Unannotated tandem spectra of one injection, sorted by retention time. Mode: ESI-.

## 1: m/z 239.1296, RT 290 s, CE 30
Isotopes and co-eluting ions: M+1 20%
Peak | Product m/z | norm. int.
1 | 154.0631 | 100

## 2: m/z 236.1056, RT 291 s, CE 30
Peak | Product m/z | norm. int.
1 | 177.0918 | 100

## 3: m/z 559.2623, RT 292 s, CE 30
Peak | Product m/z | norm. int.
1 | 559.2565 | 100
2 | 161.0254 | 84

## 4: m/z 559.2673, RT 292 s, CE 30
Peak | Product m/z | norm. int.
1 | 161.0224 | 100
2 | 515.2856 | 49

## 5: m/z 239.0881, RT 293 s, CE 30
Peak | Product m/z | norm. int.
1 | 139.0394 | 100

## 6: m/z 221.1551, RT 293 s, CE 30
Peak | Product m/z | norm. int.
1 | 221.1553 | 100

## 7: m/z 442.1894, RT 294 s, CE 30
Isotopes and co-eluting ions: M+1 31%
Peak | Product m/z | norm. int.
1 | 362.2363 | 100

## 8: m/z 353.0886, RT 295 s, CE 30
Peak | Product m/z | norm. int.
1 | 191.0557 | 100

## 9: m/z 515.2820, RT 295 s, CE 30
Peak | Product m/z | norm. int.
1 | 191.0563 | 100
2 | 179.0348 | 84
3 | 173.0450 | 53
4 | 353.0894 | 41
5 | 135.0456 | 23
6 | 161.0247 | 6
7 | 335.0774 | 5

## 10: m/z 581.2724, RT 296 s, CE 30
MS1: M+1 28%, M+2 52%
Peak | Product m/z | norm. int.
1 | 549.5858 | 100

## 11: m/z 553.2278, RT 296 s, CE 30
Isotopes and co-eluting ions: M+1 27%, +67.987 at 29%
Peak | Product m/z | norm. int.
1 | 127.0003 | 100

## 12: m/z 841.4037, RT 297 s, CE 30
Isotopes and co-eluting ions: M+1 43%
Peak | Product m/z | norm. int.
1 | 841.4091 | 100

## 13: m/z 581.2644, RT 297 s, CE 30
Peak | Product m/z | norm. int.
1 | 581.2691 | 100

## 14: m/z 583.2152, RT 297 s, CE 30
Peak | Product m/z | norm. int.
1 | 101.0255 | 100
2 | 116.7347 | 31

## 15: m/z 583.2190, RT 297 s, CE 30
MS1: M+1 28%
Peak | Product m/z | norm. int.
1 | 375.0725 | 100

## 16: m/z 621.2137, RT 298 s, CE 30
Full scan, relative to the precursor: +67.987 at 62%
Peak | Product m/z | norm. int.
1 | 127.0008 | 100
2 | 327.3387 | 25

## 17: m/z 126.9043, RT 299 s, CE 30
Peak | Product m/z | norm. int.
1 | 126.9038 | 100

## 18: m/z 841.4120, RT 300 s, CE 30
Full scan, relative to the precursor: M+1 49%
Peak | Product m/z | norm. int.
1 | 841.4088 | 100

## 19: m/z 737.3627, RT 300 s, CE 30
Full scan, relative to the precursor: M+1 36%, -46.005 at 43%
Peak | Product m/z | norm. int.
1 | 293.2125 | 100
2 | 415.1465 | 56
3 | 397.1344 | 33
4 | 179.0555 | 21

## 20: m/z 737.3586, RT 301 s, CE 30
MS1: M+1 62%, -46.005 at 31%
Peak | Product m/z | norm. int.
1 | 293.2121 | 100
2 | 397.1364 | 90
3 | 415.1477 | 59

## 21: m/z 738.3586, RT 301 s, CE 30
Peak | Product m/z | norm. int.
1 | 294.2166 | 100

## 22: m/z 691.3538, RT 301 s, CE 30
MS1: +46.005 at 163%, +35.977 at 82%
Peak | Product m/z | norm. int.
1 | 293.2147 | 100
2 | 646.9947 | 46

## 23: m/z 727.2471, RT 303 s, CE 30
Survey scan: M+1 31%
Peak | Product m/z | norm. int.
1 | 193.0502 | 100
2 | 727.2405 | 56

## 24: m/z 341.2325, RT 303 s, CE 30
Peak | Product m/z | norm. int.
1 | 160.3255 | 100

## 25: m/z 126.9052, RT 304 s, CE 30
Peak | Product m/z | norm. int.
1 | 126.9054 | 100

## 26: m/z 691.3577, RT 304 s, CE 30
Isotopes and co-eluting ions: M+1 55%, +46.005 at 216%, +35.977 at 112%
Peak | Product m/z | norm. int.
1 | 293.2122 | 100
2 | 652.7837 | 16

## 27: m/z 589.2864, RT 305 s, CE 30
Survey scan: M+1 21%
Peak | Product m/z | norm. int.
1 | 307.1917 | 100

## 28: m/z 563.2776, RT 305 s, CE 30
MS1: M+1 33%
Peak | Product m/z | norm. int.
1 | 164.0713 | 100

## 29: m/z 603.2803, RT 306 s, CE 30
Peak | Product m/z | norm. int.
1 | 161.0248 | 100
2 | 603.2847 | 50

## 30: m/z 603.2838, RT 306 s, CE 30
Peak | Product m/z | norm. int.
1 | 161.0236 | 100
2 | 603.2849 | 85

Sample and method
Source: Ipomoea batatas
Instrument: Shimadzu LCMS-9030
Study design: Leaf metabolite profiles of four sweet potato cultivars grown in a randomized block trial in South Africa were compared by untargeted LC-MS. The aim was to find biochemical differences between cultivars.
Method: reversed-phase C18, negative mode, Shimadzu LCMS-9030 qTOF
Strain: Jane
Extract: 80% methanol
Material: leaves
Sample: sample source: leaves Biological Replication
Title: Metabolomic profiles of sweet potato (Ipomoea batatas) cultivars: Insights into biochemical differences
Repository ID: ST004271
